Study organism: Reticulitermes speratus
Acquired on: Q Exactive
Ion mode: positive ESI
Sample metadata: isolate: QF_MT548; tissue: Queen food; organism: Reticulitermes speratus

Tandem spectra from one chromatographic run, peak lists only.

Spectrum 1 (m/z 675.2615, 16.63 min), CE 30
|m/z|Rel. Int.|
|---|---|
|53.285|13|
|53.417|14|
|55.321|14|
|57.794|14|
|82.220|17|
|90.831|17|
|91.594|100|
|170.228|19|
|245.434|16|
|514.234|20|
|595.895|22|
|675.261|57|

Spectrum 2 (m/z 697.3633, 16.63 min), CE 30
|m/z|Rel. Int.|
|---|---|
|57.071|7|
|147.117|5|
|337.024|23|
|393.087|23|
|469.119|10|
|525.181|50|
|526.184|16|
|581.243|100|
|582.247|35|
|637.306|17|
|638.310|7|

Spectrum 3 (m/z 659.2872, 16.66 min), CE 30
|m/z|Rel. Int.|
|---|---|
|54.021|3|
|106.066|6|
|184.913|4|
|185.092|4|
|253.316|4|
|509.675|4|
|624.221|5|
|659.288|100|

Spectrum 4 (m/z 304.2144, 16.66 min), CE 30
|m/z|Rel. Int.|
|---|---|
|69.071|28|
|111.117|100|
|112.121|8|
|199.170|7|

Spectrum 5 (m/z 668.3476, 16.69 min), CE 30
|m/z|Rel. Int.|
|---|---|
|74.912|8|
|84.019|9|
|99.128|9|
|130.823|10|
|337.024|16|
|393.088|15|
|522.667|12|
|525.178|28|
|581.244|100|
|582.248|21|
|637.303|32|

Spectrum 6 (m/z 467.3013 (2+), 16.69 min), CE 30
|m/z|Rel. Int.|
|---|---|
|73.029|7|
|87.045|11|
|89.061|100|
|91.594|7|
|102.068|11|
|121.174|5|
|124.081|9|
|126.993|5|
|133.086|74|
|155.100|8|
|175.097|6|
|177.113|22|
|199.126|8|
|297.209|4|
|311.218|5|
|927.296|6|

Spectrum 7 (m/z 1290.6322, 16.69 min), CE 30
|m/z|Rel. Int.|
|---|---|
|154.032|4|
|195.089|4|
|337.024|9|
|393.088|13|
|430.758|5|
|469.118|6|
|525.179|30|
|526.184|8|
|581.244|100|
|582.246|21|
|637.305|48|
|638.308|8|
|684.618|5|
|771.706|6|
|1032.093|6|

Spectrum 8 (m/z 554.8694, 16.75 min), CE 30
|m/z|Rel. Int.|
|---|---|
|60.873|43|
|74.387|46|
|76.927|60|
|85.514|49|
|91.594|100|
|112.734|53|
|127.267|56|
|131.621|48|
|164.758|63|
|239.473|77|
|268.606|52|

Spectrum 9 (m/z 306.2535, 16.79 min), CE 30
|m/z|Rel. Int.|
|---|---|
|69.071|38|
|70.074|17|
|111.117|100|
|112.121|85|
|113.124|8|
|200.173|8|

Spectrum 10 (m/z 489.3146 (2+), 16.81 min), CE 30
|m/z|Rel. Int.|
|---|---|
|87.045|12|
|89.061|100|
|91.594|22|
|91.680|11|
|133.086|78|
|177.113|30|
|272.493|12|
|334.683|15|
|370.106|12|
|390.207|13|
|557.604|12|
|589.498|12|
|695.127|13|
|818.421|13|
|852.845|15|

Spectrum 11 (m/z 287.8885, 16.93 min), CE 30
|m/z|Rel. Int.|
|---|---|
|69.071|51|
|111.117|100|
|112.121|12|

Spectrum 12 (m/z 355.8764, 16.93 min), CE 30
|m/z|Rel. Int.|
|---|---|
|95.086|50|
|161.096|52|
|189.135|52|
|221.968|48|
|249.186|100|

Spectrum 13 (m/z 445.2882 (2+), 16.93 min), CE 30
|m/z|Rel. Int.|
|---|---|
|65.676|8|
|73.029|12|
|76.019|8|
|80.055|11|
|83.627|10|
|89.060|100|
|91.592|41|
|102.068|12|
|111.118|10|
|124.081|10|
|129.604|9|
|133.086|92|
|149.117|11|
|167.055|11|
|169.855|10|
|177.112|38|
|188.324|9|
|203.128|20|
|478.533|10|
|508.880|9|
|632.199|11|
|650.875|13|
|785.246|11|
|800.584|14|
|869.441|11|

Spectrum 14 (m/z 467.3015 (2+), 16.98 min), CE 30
|m/z|Rel. Int.|
|---|---|
|67.294|6|
|73.029|7|
|80.055|11|
|82.601|5|
|87.045|16|
|89.061|100|
|91.592|17|
|102.068|11|
|124.081|9|
|124.773|7|
|133.086|66|
|133.835|7|
|149.028|8|
|177.113|24|
|221.141|8|
|276.894|8|
|324.810|7|
|365.815|7|
|390.884|7|
|417.396|7|
|488.302|7|
|564.517|7|
|682.206|7|
|749.719|7|
|839.877|7|

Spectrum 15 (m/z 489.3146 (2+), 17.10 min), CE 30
|m/z|Rel. Int.|
|---|---|
|68.290|12|
|73.029|13|
|80.055|12|
|80.354|12|
|87.045|16|
|89.061|89|
|91.591|48|
|102.068|19|
|119.553|10|
|128.907|11|
|131.070|13|
|133.087|100|
|155.099|25|
|177.113|44|
|260.844|14|
|292.166|12|
|358.934|13|
|504.467|13|

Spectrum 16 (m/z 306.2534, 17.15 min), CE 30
|m/z|Rel. Int.|
|---|---|
|69.071|38|
|70.074|16|
|111.117|100|
|112.121|79|
|113.124|8|
|200.173|8|

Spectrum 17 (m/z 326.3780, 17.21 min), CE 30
|m/z|Rel. Int.|
|---|---|
|98.985|100|
|112.896|5|
|159.042|10|
|174.993|17|
|326.378|82|

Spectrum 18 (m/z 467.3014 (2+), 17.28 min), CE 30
|m/z|Rel. Int.|
|---|---|
|67.513|5|
|73.029|11|
|74.947|5|
|80.055|12|
|80.739|5|
|83.753|6|
|87.045|11|
|89.061|100|
|91.591|12|
|91.596|7|
|97.732|6|
|102.068|15|
|131.070|6|
|133.086|75|
|134.090|7|
|155.099|6|
|170.934|7|
|177.112|29|
|199.126|7|
|220.096|5|
|221.139|18|
|316.286|6|
|472.477|6|
|621.172|8|
|745.488|6|

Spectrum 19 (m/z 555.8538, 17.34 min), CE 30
|m/z|Rel. Int.|
|---|---|
|218.274|93|
|315.386|87|
|402.459|88|
|548.619|100|

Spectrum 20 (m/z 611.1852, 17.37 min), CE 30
|m/z|Rel. Int.|
|---|---|
|73.048|37|
|91.058|100|
|149.046|8|
|167.056|27|
|167.177|9|
|221.085|12|
|239.095|69|
|240.096|22|
|252.860|11|
|285.009|63|
|286.010|28|
|287.007|11|
|299.062|40|
|300.063|31|
|300.847|9|
|303.019|11|
|344.980|9|
|355.070|94|
|356.071|62|
|357.068|29|
|391.437|9|
|418.997|18|
|419.992|10|
|425.667|9|
|480.882|10|
|565.769|13|

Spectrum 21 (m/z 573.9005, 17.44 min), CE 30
|m/z|Rel. Int.|
|---|---|
|127.970|85|
|271.115|100|
|326.293|100|
|392.128|83|
|443.195|85|
|447.741|88|

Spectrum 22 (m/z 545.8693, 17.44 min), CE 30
|m/z|Rel. Int.|
|---|---|
|58.169|19|
|62.779|20|
|68.110|24|
|70.150|21|
|70.880|18|
|91.593|100|
|124.802|21|
|340.284|26|

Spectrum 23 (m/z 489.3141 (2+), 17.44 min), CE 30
|m/z|Rel. Int.|
|---|---|
|73.029|10|
|73.066|9|
|78.605|7|
|80.678|5|
|87.045|12|
|89.060|100|
|91.593|21|
|97.487|5|
|102.068|9|
|124.081|7|
|133.086|82|
|137.612|6|
|152.860|7|
|155.099|8|
|157.044|6|
|172.047|5|
|177.112|25|
|207.173|6|
|213.504|6|
|221.630|6|
|468.709|6|
|759.185|7|

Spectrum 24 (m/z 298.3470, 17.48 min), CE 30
|m/z|Rel. Int.|
|---|---|
|58.078|3|
|216.033|3|
|272.153|3|
|298.347|100|

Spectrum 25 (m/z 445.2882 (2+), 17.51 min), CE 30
|m/z|Rel. Int.|
|---|---|
|67.941|6|
|73.029|10|
|80.055|16|
|86.975|8|
|87.045|10|
|89.061|100|
|90.064|7|
|90.920|7|
|91.594|31|
|102.068|18|
|111.118|10|
|124.081|9|
|133.086|84|
|177.113|18|
|221.137|10|
|359.030|15|
|639.625|10|

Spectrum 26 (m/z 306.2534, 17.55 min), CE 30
|m/z|Rel. Int.|
|---|---|
|69.071|37|
|70.074|17|
|111.117|100|
|112.121|87|
|113.124|8|
|200.173|8|

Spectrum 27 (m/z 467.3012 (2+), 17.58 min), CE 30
|m/z|Rel. Int.|
|---|---|
|67.055|6|
|70.740|7|
|71.888|6|
|73.029|10|
|74.317|7|
|80.055|9|
|87.045|11|
|89.061|100|
|91.594|24|
|102.068|13|
|133.086|80|
|177.113|29|
|211.633|8|
|323.464|7|
|418.034|8|
|461.083|9|
|719.769|10|

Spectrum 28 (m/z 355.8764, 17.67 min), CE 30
|m/z|Rel. Int.|
|---|---|
|51.895|50|
|90.977|61|
|249.185|100|
|257.097|54|

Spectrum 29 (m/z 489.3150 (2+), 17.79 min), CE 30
|m/z|Rel. Int.|
|---|---|
|80.055|13|
|83.563|8|
|87.045|17|
|89.061|100|
|91.590|17|
|91.596|19|
|102.311|8|
|112.509|8|
|124.082|9|
|133.086|98|
|177.113|24|
|226.613|9|
|321.935|9|
|463.962|10|

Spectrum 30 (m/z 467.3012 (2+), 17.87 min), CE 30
|m/z|Rel. Int.|
|---|---|
|70.809|5|
|80.055|10|
|87.045|10|
|89.061|100|
|91.592|19|
|102.068|5|
|107.544|5|
|109.955|5|
|115.809|5|
|120.396|5|
|122.924|6|
|124.081|13|
|133.086|72|
|155.100|11|
|177.113|20|
|221.141|6|
|245.123|7|
|283.342|5|

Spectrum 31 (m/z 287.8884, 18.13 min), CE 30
|m/z|Rel. Int.|
|---|---|
|69.071|57|
|70.074|4|
|111.117|100|
|112.121|12|

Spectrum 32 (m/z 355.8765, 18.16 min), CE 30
|m/z|Rel. Int.|
|---|---|
|90.977|35|
|161.096|56|
|177.092|29|
|249.185|100|
|309.833|35|

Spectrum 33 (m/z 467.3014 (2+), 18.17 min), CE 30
|m/z|Rel. Int.|
|---|---|
|73.029|11|
|80.055|8|
|87.045|8|
|89.061|100|
|90.064|5|
|91.590|18|
|91.596|13|
|102.068|10|
|124.081|18|
|133.086|96|
|140.761|7|
|177.113|42|
|246.549|7|
|275.452|7|
|469.483|6|
|562.034|8|
|810.045|8|
|872.167|7|

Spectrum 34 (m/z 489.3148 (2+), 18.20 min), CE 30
|m/z|Rel. Int.|
|---|---|
|69.944|9|
|73.029|15|
|74.458|9|
|80.055|12|
|81.828|11|
|82.372|9|
|82.418|10|
|89.061|100|
|91.589|23|
|91.595|26|
|99.512|11|
|133.086|91|
|138.784|11|
|177.112|34|
|177.629|11|
|267.751|12|
|297.194|10|
|337.252|10|
|733.133|11|

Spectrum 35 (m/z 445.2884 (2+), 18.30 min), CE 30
|m/z|Rel. Int.|
|---|---|
|68.419|7|
|71.487|7|
|73.029|11|
|75.778|6|
|79.228|6|
|80.055|10|
|87.045|12|
|89.061|100|
|91.594|23|
|102.068|20|
|124.081|8|
|133.086|72|
|149.118|7|
|153.549|7|
|177.113|33|
|178.115|7|
|202.963|7|
|221.139|16|
|247.669|8|
|253.048|8|
|273.416|8|
|454.498|10|
|459.304|9|
|463.767|8|

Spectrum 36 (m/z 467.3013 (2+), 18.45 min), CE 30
|m/z|Rel. Int.|
|---|---|
|73.029|10|
|80.055|19|
|87.045|10|
|89.061|100|
|91.593|26|
|102.068|11|
|107.071|6|
|107.716|6|
|124.082|8|
|133.086|74|
|149.116|9|
|155.099|8|
|177.112|24|
|199.125|9|
|290.508|7|
|406.161|7|
|498.481|7|
|763.517|9|

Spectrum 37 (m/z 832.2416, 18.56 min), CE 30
|m/z|Rel. Int.|
|---|---|
|91.058|95|
|135.153|45|
|299.061|81|
|355.074|100|
|409.178|57|
|626.284|54|

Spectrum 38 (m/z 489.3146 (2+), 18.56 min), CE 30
|m/z|Rel. Int.|
|---|---|
|68.912|6|
|70.049|6|
|70.674|6|
|73.029|7|
|80.055|8|
|81.907|7|
|87.045|10|
|89.061|100|
|91.592|34|
|92.938|7|
|99.549|6|
|122.925|8|
|129.834|8|
|133.086|67|
|155.099|7|
|177.113|26|
|273.764|7|
|305.772|7|
|400.571|8|
|822.824|8|
|892.599|8|

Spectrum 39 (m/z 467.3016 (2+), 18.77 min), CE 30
|m/z|Rel. Int.|
|---|---|
|67.330|5|
|73.029|9|
|80.055|9|
|87.045|12|
|87.824|6|
|89.061|100|
|91.590|13|
|91.595|10|
|96.214|6|
|96.220|6|
|102.068|9|
|106.177|6|
|115.075|7|
|122.925|8|
|124.082|8|
|133.086|94|
|149.118|9|
|151.717|8|
|155.100|10|
|177.112|36|
|187.010|7|
|204.741|7|
|429.971|7|
|514.413|8|
|716.514|7|

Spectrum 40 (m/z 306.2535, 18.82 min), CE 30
|m/z|Rel. Int.|
|---|---|
|69.071|36|
|70.074|16|
|111.117|100|
|112.121|82|
|113.124|8|
|200.173|9|
